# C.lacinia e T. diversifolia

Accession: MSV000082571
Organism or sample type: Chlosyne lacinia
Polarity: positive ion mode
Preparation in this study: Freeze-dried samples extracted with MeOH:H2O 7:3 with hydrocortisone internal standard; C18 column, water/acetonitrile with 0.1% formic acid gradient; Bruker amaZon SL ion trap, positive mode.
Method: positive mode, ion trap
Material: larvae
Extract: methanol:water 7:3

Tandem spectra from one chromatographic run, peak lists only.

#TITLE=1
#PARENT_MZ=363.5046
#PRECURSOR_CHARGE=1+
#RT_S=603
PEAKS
143.186 | 141
147.174 | 220
175.190 | 164
185.189 | 110
207.242 | 98
211.206 | 164
219.164 | 173
241.040 | 112
245.223 | 121
251.223 | 160
261.219 | 120
263.246 | 166
265.152 | 148
267.199 | 561
279.100 | 143
281.170 | 221
287.222 | 106
291.195 | 296
297.231 | 148
309.280 | 433
327.287 | 999
328.090 | 104
//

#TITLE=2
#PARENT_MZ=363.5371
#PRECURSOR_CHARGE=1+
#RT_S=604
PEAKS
133.150 | 185
147.140 | 200
157.203 | 141
195.191 | 219
197.184 | 156
201.196 | 168
223.209 | 415
241.189 | 201
243.200 | 254
249.224 | 150
251.188 | 742
267.243 | 449
269.211 | 222
279.238 | 322
281.302 | 340
285.251 | 164
291.221 | 274
297.241 | 342
299.322 | 177
309.250 | 999
327.254 | 895
345.268 | 496
//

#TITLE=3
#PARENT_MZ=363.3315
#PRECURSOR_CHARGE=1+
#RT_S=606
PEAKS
159.168 | 201
171.159 | 158
181.174 | 140
209.200 | 130
223.214 | 194
225.181 | 239
233.197 | 144
239.243 | 140
241.261 | 275
243.242 | 132
249.152 | 125
251.186 | 511
253.191 | 145
266.198 | 146
267.208 | 395
279.216 | 240
281.309 | 345
291.213 | 343
297.291 | 280
309.276 | 607
327.256 | 999
345.287 | 260
//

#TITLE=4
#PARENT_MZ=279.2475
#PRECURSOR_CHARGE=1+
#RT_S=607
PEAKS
149.126 | 685
171.086 | 40
201.133 | 190
205.121 | 289
215.160 | 75
218.023 | 41
219.141 | 999
223.106 | 31
261.172 | 93
//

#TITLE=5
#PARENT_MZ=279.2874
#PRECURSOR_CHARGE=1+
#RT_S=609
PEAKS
149.116 | 620
201.122 | 302
205.152 | 196
219.143 | 999
223.023 | 60
243.213 | 80
//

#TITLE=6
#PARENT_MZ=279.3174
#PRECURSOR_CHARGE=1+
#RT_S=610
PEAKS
149.065 | 448
201.106 | 94
205.151 | 357
219.135 | 999
243.241 | 39
260.148 | 42
//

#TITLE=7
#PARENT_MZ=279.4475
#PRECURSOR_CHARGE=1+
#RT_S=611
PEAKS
149.123 | 423
201.140 | 214
205.099 | 246
219.129 | 999
261.120 | 60
//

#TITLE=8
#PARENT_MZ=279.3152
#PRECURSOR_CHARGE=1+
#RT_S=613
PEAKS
149.070 | 311
201.164 | 94
205.136 | 166
219.143 | 999
233.213 | 46
//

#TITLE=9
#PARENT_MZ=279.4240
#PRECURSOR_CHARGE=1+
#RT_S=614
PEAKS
149.121 | 556
173.211 | 47
201.100 | 100
205.213 | 81
219.147 | 999
251.250 | 40
//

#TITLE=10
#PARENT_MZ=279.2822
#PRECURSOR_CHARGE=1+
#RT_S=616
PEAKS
149.101 | 510
201.100 | 66
205.123 | 273
219.104 | 999
243.077 | 42
261.268 | 68
//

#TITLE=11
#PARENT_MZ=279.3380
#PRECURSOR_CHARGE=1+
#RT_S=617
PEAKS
149.136 | 477
167.167 | 36
181.211 | 31
201.109 | 127
205.187 | 121
219.110 | 999
233.237 | 32
261.144 | 86
//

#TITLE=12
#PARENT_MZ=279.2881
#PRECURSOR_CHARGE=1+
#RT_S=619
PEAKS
149.113 | 332
201.125 | 74
205.170 | 139
215.204 | 46
219.128 | 999
//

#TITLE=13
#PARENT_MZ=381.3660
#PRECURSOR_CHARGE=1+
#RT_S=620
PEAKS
119.150 | 96
149.186 | 87
157.145 | 92
163.112 | 184
165.155 | 118
169.143 | 250
173.048 | 80
179.168 | 125
181.160 | 185
187.144 | 112
197.202 | 325
199.179 | 409
201.135 | 130
205.237 | 147
215.218 | 837
225.124 | 520
233.200 | 152
243.172 | 999
261.167 | 775
275.135 | 344
279.201 | 99
293.231 | 262
//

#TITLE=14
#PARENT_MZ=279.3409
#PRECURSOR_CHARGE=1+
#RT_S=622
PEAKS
149.097 | 576
201.193 | 105
205.093 | 316
219.145 | 999
261.141 | 127
//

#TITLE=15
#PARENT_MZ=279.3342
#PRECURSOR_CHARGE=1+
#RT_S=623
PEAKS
149.112 | 616
197.148 | 46
201.158 | 152
202.023 | 43
205.110 | 325
219.112 | 999
233.086 | 33
261.198 | 44
//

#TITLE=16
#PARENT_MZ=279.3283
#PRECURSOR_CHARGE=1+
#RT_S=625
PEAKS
149.151 | 629
168.211 | 36
173.169 | 59
179.055 | 47
201.119 | 171
205.113 | 329
215.171 | 31
219.119 | 999
223.180 | 33
234.148 | 32
261.898 | 32
//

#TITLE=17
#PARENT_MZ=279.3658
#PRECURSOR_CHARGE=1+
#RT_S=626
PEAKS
149.113 | 695
179.117 | 34
201.157 | 122
204.757 | 55
205.082 | 257
219.145 | 999
233.148 | 54
261.157 | 76
//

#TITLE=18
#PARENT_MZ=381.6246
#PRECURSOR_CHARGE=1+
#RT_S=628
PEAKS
159.173 | 102
161.138 | 124
163.109 | 118
169.210 | 148
173.127 | 139
181.138 | 463
187.163 | 243
197.178 | 593
199.155 | 229
201.172 | 228
205.253 | 114
215.159 | 825
219.138 | 146
225.192 | 446
233.226 | 112
243.193 | 999
244.122 | 108
261.176 | 905
275.196 | 294
279.127 | 151
293.237 | 199
340.082 | 96
//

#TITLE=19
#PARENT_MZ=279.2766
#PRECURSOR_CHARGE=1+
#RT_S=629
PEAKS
149.081 | 379
201.147 | 64
205.077 | 280
217.179 | 44
219.153 | 999
261.106 | 44
//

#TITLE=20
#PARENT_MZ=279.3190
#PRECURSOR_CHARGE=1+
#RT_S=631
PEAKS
149.122 | 563
149.992 | 33
201.123 | 121
205.101 | 212
219.166 | 999
261.117 | 34
//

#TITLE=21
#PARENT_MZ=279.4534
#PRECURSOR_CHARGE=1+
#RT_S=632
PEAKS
149.094 | 245
167.166 | 42
201.115 | 243
205.118 | 119
219.146 | 999
261.105 | 55
//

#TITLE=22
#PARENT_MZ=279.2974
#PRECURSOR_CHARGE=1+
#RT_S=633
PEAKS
149.111 | 394
201.087 | 133
205.140 | 261
219.126 | 999
223.148 | 56
//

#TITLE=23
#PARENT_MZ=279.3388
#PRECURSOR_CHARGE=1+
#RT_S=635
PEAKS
149.132 | 447
161.054 | 33
191.211 | 51
201.129 | 122
205.191 | 307
219.129 | 999
233.148 | 39
//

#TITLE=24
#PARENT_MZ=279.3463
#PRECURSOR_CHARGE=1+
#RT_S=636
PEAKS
149.137 | 729
201.101 | 265
204.242 | 34
205.124 | 175
219.160 | 999
261.224 | 68
//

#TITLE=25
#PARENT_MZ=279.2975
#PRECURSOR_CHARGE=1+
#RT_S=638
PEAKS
149.105 | 454
173.117 | 30
195.237 | 36
201.060 | 288
205.089 | 302
219.140 | 999
237.274 | 55
261.177 | 31
//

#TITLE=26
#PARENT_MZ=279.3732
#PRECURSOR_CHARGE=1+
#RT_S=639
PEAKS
149.135 | 619
197.055 | 47
201.151 | 94
205.180 | 153
215.143 | 41
219.145 | 999
261.238 | 47
//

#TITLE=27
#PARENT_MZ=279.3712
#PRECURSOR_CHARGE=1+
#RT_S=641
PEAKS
149.129 | 543
201.137 | 160
205.123 | 274
219.119 | 999
261.271 | 55
//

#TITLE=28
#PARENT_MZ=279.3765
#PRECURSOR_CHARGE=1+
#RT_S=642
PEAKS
149.152 | 556
201.084 | 150
205.062 | 303
215.176 | 56
217.242 | 60
219.136 | 999
260.931 | 42
//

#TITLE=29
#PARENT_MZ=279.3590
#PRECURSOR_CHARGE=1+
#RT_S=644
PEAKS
113.117 | 36
149.113 | 575
167.148 | 45
201.193 | 152
205.140 | 369
209.086 | 70
219.141 | 999
255.898 | 36
260.299 | 43
//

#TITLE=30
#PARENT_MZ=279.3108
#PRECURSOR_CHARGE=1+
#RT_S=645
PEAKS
149.168 | 411
172.117 | 36
201.151 | 113
205.133 | 261
219.127 | 999
261.148 | 41
//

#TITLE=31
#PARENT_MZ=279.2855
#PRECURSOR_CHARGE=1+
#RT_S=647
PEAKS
149.096 | 686
201.102 | 241
205.119 | 536
219.136 | 999
243.239 | 46
261.148 | 38
//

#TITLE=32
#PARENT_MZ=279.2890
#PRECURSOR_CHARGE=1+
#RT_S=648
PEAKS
137.148 | 36
149.110 | 668
173.081 | 32
191.001 | 38
191.190 | 31
201.116 | 280
205.061 | 103
205.249 | 75
219.111 | 999
//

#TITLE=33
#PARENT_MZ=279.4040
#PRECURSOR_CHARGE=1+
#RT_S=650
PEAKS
149.133 | 318
201.120 | 156
205.126 | 351
219.114 | 999
261.189 | 164
//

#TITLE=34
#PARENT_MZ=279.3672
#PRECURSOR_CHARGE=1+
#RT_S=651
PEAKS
143.179 | 31
149.112 | 657
167.117 | 64
201.104 | 185
205.132 | 548
219.112 | 999
221.217 | 50
251.148 | 34
261.186 | 58
//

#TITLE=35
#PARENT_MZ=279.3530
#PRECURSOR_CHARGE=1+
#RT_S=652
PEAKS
133.148 | 32
149.123 | 450
201.110 | 135
205.138 | 412
219.133 | 999
241.996 | 33
//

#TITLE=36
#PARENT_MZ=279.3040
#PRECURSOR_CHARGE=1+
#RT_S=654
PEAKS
149.092 | 582
201.140 | 188
205.110 | 123
219.124 | 999
223.100 | 38
243.055 | 50
260.223 | 99
261.098 | 43
//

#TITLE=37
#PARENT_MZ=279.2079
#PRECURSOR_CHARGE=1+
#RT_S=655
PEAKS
149.122 | 662
191.180 | 35
201.104 | 322
205.132 | 353
219.135 | 999
243.148 | 39
261.226 | 62
//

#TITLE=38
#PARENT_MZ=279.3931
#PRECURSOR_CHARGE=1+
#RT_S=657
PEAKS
149.115 | 434
201.094 | 221
205.141 | 198
219.147 | 999
//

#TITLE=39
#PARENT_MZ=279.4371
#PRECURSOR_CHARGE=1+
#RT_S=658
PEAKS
149.109 | 947
175.211 | 63
201.117 | 69
203.054 | 67
204.978 | 189
205.196 | 200
219.137 | 999
221.179 | 62
243.115 | 57
261.180 | 44
//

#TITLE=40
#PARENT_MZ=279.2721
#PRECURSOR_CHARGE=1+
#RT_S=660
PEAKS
149.121 | 891
201.096 | 258
205.143 | 200
219.151 | 999
223.177 | 48
247.148 | 40
//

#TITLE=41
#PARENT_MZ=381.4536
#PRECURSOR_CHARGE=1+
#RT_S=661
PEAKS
145.153 | 80
149.152 | 58
155.188 | 76
165.174 | 158
173.143 | 162
181.201 | 335
187.160 | 195
191.153 | 125
197.151 | 278
199.227 | 226
201.177 | 176
205.177 | 87
215.169 | 766
217.226 | 130
225.218 | 262
233.287 | 107
242.180 | 58
243.205 | 629
261.204 | 999
275.179 | 402
279.230 | 129
293.231 | 169
//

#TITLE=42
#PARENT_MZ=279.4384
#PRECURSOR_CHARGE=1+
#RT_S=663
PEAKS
149.131 | 599
150.125 | 42
173.103 | 57
201.129 | 224
205.149 | 185
219.116 | 999
243.247 | 104
//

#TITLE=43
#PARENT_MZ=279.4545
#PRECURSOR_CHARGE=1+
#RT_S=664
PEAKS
149.123 | 496
201.124 | 93
205.172 | 164
219.130 | 999
223.201 | 86
//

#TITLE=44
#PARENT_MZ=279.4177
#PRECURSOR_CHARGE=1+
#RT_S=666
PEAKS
149.114 | 385
201.116 | 85
205.169 | 307
219.112 | 999
243.210 | 74
261.186 | 35
//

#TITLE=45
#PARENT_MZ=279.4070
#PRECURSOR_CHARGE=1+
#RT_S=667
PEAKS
149.109 | 552
166.117 | 34
201.128 | 182
205.115 | 180
219.129 | 999
261.211 | 31
//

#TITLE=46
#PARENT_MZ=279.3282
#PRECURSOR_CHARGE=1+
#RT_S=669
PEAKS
149.150 | 490
159.117 | 55
167.157 | 56
173.148 | 38
184.992 | 31
201.160 | 182
205.165 | 412
213.961 | 33
219.163 | 999
243.242 | 30
//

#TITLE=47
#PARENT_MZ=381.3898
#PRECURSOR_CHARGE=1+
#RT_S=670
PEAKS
154.153 | 96
169.216 | 73
171.176 | 94
173.204 | 186
179.222 | 205
181.146 | 283
187.197 | 82
197.220 | 356
199.107 | 124
201.239 | 117
205.249 | 134
215.189 | 826
225.134 | 526
233.179 | 92
243.176 | 999
247.189 | 125
261.180 | 737
265.242 | 55
275.179 | 327
279.140 | 76
293.180 | 222
363.251 | 60
//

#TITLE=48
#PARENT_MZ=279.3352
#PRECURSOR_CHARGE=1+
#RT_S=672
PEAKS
149.104 | 503
163.211 | 46
167.145 | 37
191.117 | 34
201.144 | 239
205.100 | 329
219.086 | 999
261.233 | 53
//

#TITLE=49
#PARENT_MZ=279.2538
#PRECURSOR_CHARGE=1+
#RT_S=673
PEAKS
149.115 | 568
201.145 | 189
205.069 | 169
219.119 | 999
//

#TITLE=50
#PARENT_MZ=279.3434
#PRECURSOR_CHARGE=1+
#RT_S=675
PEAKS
149.119 | 415
201.180 | 196
205.102 | 257
219.109 | 999
261.121 | 47
//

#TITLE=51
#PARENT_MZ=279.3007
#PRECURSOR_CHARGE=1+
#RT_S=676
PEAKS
149.115 | 512
201.088 | 161
205.104 | 576
219.108 | 999
223.129 | 84
251.100 | 44
//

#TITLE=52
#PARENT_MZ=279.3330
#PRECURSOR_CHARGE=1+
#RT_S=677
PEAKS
149.130 | 577
201.159 | 101
205.079 | 400
219.096 | 999
243.179 | 64
//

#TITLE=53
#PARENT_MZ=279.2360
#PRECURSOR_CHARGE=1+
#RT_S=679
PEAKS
149.125 | 482
167.156 | 86
190.993 | 45
201.088 | 133
205.110 | 256
219.132 | 999
223.183 | 31
261.210 | 74
//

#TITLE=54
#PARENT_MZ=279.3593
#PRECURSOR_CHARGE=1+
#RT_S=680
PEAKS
149.102 | 415
173.148 | 35
190.988 | 44
201.112 | 356
205.240 | 128
215.041 | 54
219.126 | 999
223.086 | 39
260.273 | 64
//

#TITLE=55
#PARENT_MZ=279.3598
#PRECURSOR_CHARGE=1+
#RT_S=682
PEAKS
149.140 | 370
201.114 | 166
205.176 | 186
215.182 | 69
219.146 | 999
243.204 | 31
//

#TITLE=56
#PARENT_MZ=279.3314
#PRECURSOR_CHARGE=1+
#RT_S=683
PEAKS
149.123 | 315
201.085 | 136
204.881 | 71
205.206 | 350
219.143 | 999
222.086 | 42
261.117 | 36
//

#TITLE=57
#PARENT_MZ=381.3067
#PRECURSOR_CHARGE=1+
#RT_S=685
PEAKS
129.063 | 56
131.116 | 51
133.140 | 84
135.141 | 81
149.102 | 52
159.174 | 83
163.141 | 279
179.189 | 110
181.203 | 140
187.102 | 97
197.170 | 596
201.136 | 173
205.188 | 55
215.163 | 775
225.141 | 328
243.194 | 999
257.148 | 113
261.192 | 830
275.192 | 281
279.268 | 117
293.176 | 96
331.273 | 85
//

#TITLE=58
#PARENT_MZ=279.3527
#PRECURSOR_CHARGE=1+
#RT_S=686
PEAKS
149.131 | 839
191.140 | 42
201.106 | 356
205.094 | 353
205.223 | 47
219.115 | 999
261.194 | 79
//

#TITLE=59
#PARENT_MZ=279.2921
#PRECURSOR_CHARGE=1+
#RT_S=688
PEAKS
149.109 | 625
201.078 | 72
205.160 | 163
219.135 | 999
//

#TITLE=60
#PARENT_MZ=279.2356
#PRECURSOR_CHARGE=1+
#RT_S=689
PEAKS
149.119 | 489
201.151 | 104
204.928 | 71
205.170 | 158
219.156 | 999
260.211 | 30
261.294 | 40
//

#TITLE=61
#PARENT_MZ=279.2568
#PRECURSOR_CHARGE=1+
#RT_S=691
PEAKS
149.080 | 540
175.055 | 44
201.104 | 261
205.139 | 370
219.138 | 999
//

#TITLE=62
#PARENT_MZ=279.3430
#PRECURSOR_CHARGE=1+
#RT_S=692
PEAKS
149.121 | 469
201.124 | 199
203.151 | 36
205.149 | 247
219.110 | 999
243.179 | 35
261.179 | 52
//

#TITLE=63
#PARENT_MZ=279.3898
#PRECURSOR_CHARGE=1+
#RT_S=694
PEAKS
149.090 | 480
191.117 | 67
200.991 | 190
201.209 | 186
205.192 | 533
219.124 | 999
243.187 | 57
//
